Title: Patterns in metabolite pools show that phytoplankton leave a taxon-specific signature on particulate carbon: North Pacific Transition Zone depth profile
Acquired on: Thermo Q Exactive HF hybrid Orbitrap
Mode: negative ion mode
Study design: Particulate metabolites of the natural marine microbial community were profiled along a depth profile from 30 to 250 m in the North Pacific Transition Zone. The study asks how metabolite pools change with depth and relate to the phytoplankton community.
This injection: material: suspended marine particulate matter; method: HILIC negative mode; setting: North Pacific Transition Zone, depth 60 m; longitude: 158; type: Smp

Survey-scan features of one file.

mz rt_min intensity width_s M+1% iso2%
124.990 7.27 8.5e6 48 - -
126.997 7.27 7.0e5 5 - -
94.980 7.28 3.4e6 74 - -
126.997 7.31 6.5e5 11 - -
60.983 7.33 1.2e6 24 - -
106.040 7.34 2.1e6 6 - -
96.959 7.34 1.1e6 4 - -
114.935 7.36 2.2e6 14 - -
128.034 7.36 1.5e6 10 - -
60.008 7.39 3.3e6 6 - -
60.008 7.46 3.2e6 15 7 -
106.040 7.49 2.0e6 4 - -
178.072 7.49 1.5e6 17 - -
107.035 7.49 6.5e5 9 - -
116.071 7.51 8.3e5 16 - -
60.967 7.52 1.7e6 7 - -
61.017 7.52 1.2e6 5 - -
166.054 7.55 1.1e7 544 - -
114.935 7.55 2.2e6 23 - -
60.983 7.55 1.1e6 21 - -
61.017 7.55 8.4e5 7 - -
60.870 7.58 7.6e5 15 - -
106.040 7.66 2.2e6 4 - -
60.967 7.72 1.4e6 5 - -
62.996 7.75 7.9e6 563 - -
60.008 7.75 2.7e6 6 - -
106.040 7.78 2.6e6 5 - -
167.057 7.78 6.8e5 229 - -
107.035 7.78 6.3e5 5 - -
109.040 7.78 6.0e5 5 - -
60.967 7.81 1.6e6 6 - -
126.997 7.81 5.4e5 13 - -
61.001 7.82 1.2e6 133 - -
60.870 7.82 7.5e5 6 - -
94.980 7.84 3.2e6 28 - -
60.992 7.86 7.2e8 561 2 -
60.008 7.89 2.9e6 12 6 -
114.935 7.92 1.9e6 7 - -
61.115 7.95 8.5e5 36 - -
60.870 7.95 8.3e5 11 - -
136.040 7.99 6.6e5 14 - -
114.935 8.01 1.9e6 28 - -
60.983 8.01 1.1e6 7 - -
60.008 8.10 3.3e6 68 - -
80.964 8.10 1.5e6 201 - -
305.680 8.11 2.0e6 57 - -
107.035 8.11 5.7e5 10 - -
307.678 8.13 4.9e5 57 - -
94.980 8.14 2.4e6 44 - -
169.849 8.19 1.5e6 58 - -
392.820 8.19 1.2e6 16 - -
390.822 8.19 9.6e5 19 - -
258.783 8.19 4.9e5 13 - -
60.870 8.20 6.8e5 12 - -
171.847 8.20 4.8e5 24 - -
60.983 8.23 7.5e5 7 - -
303.682 8.27 4.0e6 57 - -
301.684 8.27 3.3e6 57 - -
299.686 8.27 1.0e6 57 - -
167.851 8.27 9.8e5 59 - -
180.842 8.27 8.4e5 13 - -
178.844 8.27 6.7e5 29 - -
60.967 8.37 1.6e6 6 - -
106.040 8.39 2.7e6 6 - -
61.017 8.39 1.4e6 20 - -
107.035 8.39 5.0e5 7 - -
150.041 8.40 1.3e6 13 - -
83.024 8.40 8.1e5 6 - -
109.040 8.40 5.9e5 16 - -
262.739 8.44 2.1e6 43 - -
60.983 8.44 1.2e6 7 - -
61.002 8.44 5.5e5 6 - -
264.737 8.48 2.4e6 42 - -
260.741 8.48 7.9e5 39 - -
266.735 8.50 1.1e6 42 - -
226.761 8.50 5.0e5 37 - -
290.007 8.56 4.9e5 38 - -
80.916 8.57 1.5e8 33 - -
78.918 8.57 1.3e8 33 - -
140.918 8.57 1.4e7 39 - -
292.005 8.57 5.1e5 35 - -
224.763 8.62 2.1e6 37 - -
220.767 8.62 1.3e6 38 - -
61.002 8.62 5.3e5 5 - -
142.916 8.63 1.5e7 39 - -
155.001 8.63 5.8e5 11 - -
222.765 8.69 2.8e6 38 - -
60.870 8.71 6.2e5 24 - -
106.040 8.77 2.5e6 6 - -
83.024 8.77 9.1e5 11 - -
128.034 8.77 6.2e5 9 - -
103.039 8.85 5.3e5 49 - -
60.967 8.89 1.4e6 17 - -
182.825 8.92 6.7e5 14 - -
83.024 8.94 9.0e5 5 - -
114.935 8.95 1.6e6 48 - -
337.907 8.95 7.8e5 15 - -
60.870 8.97 5.9e5 5 - -
60.983 9.00 8.7e5 25 - -
74.993 9.03 1.7e6 113 - -
123.901 9.07 1.3e6 19 - -
259.732 9.07 7.9e5 9 - -
257.734 9.07 7.1e5 9 - -
346.872 9.07 6.8e5 12 - -
348.870 9.07 6.0e5 11 - -
125.899 9.07 5.0e5 15 - -
132.867 9.10 1.2e6 5 - -
60.983 9.12 9.1e5 11 - -
60.008 9.15 2.1e6 36 - -
213.784 9.15 7.3e5 9 - -
215.781 9.15 4.9e5 9 - -
178.815 9.18 8.7e5 15 - -
176.817 9.18 4.9e5 15 - -
167.836 9.28 1.1e6 25 - -
106.040 9.33 2.9e6 5 5 -
169.833 9.33 1.4e6 19 - -
107.035 9.33 7.1e5 5 - -
171.831 9.34 7.5e5 25 - -
61.001 9.34 6.4e5 5 - -
132.056 9.34 4.8e5 7 - -
134.894 9.36 6.5e5 31 - -
60.983 9.42 5.5e5 10 - -
174.839 9.42 5.2e5 18 - -
132.867 9.44 3.4e6 28 - -
110.925 9.50 8.1e5 12 - -
61.017 9.51 5.5e5 16 - -
60.983 9.51 5.3e5 9 - -
60.967 9.53 6.3e5 5 - -
80.916 9.60 1.6e7 4 - -
78.918 9.60 1.4e7 4 - -
134.864 9.60 2.5e6 72 - -
140.918 9.60 1.2e6 4 - -
142.916 9.60 1.1e6 4 - -
92.959 9.60 1.1e6 47 - -
106.040 9.68 2.0e6 5 9 -
136.862 9.68 9.9e5 72 - -
132.867 9.69 3.2e6 9 - -
131.889 9.75 1.2e6 32 - -
114.935 9.80 7.9e5 17 - -
83.024 9.81 4.8e5 7 - -
94.924 9.81 4.8e5 40 - -
132.867 9.86 3.1e6 39 - -
92.927 9.86 6.2e5 31 - -
78.918 9.89 1.2e6 25 - -
60.008 9.97 6.0e5 26 7 -
98.966 10.00 1.2e7 90 - -
114.935 10.04 7.1e5 54 - -
131.889 10.07 1.1e6 11 - -
61.987 10.09 1.3e6 7 - -
129.892 10.12 1.1e6 42 - -
92.927 10.12 6.9e5 22 - -
61.987 10.13 1.3e6 5 - -
96.969 10.18 3.1e7 90 - -
155.001 10.22 2.1e6 13 3 6
89.969 10.24 5.6e5 12 - -
246.058 10.31 4.5e6 17 7 36
110.925 10.31 2.6e6 72 - -
196.065 10.31 1.1e6 17 8 5
112.922 10.33 2.0e6 70 - -
289.070 10.41 6.3e5 8 11 34
78.918 10.52 6.0e5 21 - -
62.996 10.53 5.0e5 14 - -
123.948 10.58 5.0e5 22 - -
92.927 10.61 6.8e5 37 - -
301.983 10.70 9.3e5 34 - -
303.980 10.70 8.5e5 34 - -
460.993 10.70 4.9e5 37 - -
61.987 10.72 1.8e6 77 - -
106.922 10.83 4.8e5 19 - -
250.977 10.84 5.1e5 40 - -
197.973 10.86 1.6e6 35 - -
328.485 10.86 6.9e5 31 - -
330.482 10.87 6.8e5 28 - -
354.987 10.87 6.1e5 31 - -
142.972 10.89 3.9e6 33 - -
144.969 10.89 1.2e6 33 - -
123.948 10.89 8.7e5 29 - -
140.975 10.90 3.9e6 33 - -
125.945 10.90 8.7e5 33 - -
108.919 10.90 5.4e5 8 - -
130.888 10.92 3.7e7 15 11 41
128.891 10.92 3.4e7 15 13 -
134.883 10.92 2.6e6 15 6 6
144.869 10.92 8.8e5 14 - -
146.866 10.92 8.0e5 14 - -
355.985 10.97 5.8e5 25 - -
70.945 10.98 1.7e7 34 - -
72.942 10.98 1.4e7 34 - -
87.972 10.98 3.4e6 30 - -
74.939 10.98 2.7e6 34 - -
89.969 10.98 2.3e6 30 - -
106.922 10.98 5.6e5 14 - -
329.483 11.03 7.8e5 31 - -
356.984 11.03 6.7e5 31 - -
193.979 11.04 2.3e6 37 - -
462.990 11.04 6.5e5 34 - -
195.976 11.06 3.2e6 37 - -
248.980 11.06 6.4e5 33 - -
92.927 11.09 5.1e5 8 - -
110.925 11.11 5.3e6 8 12 77
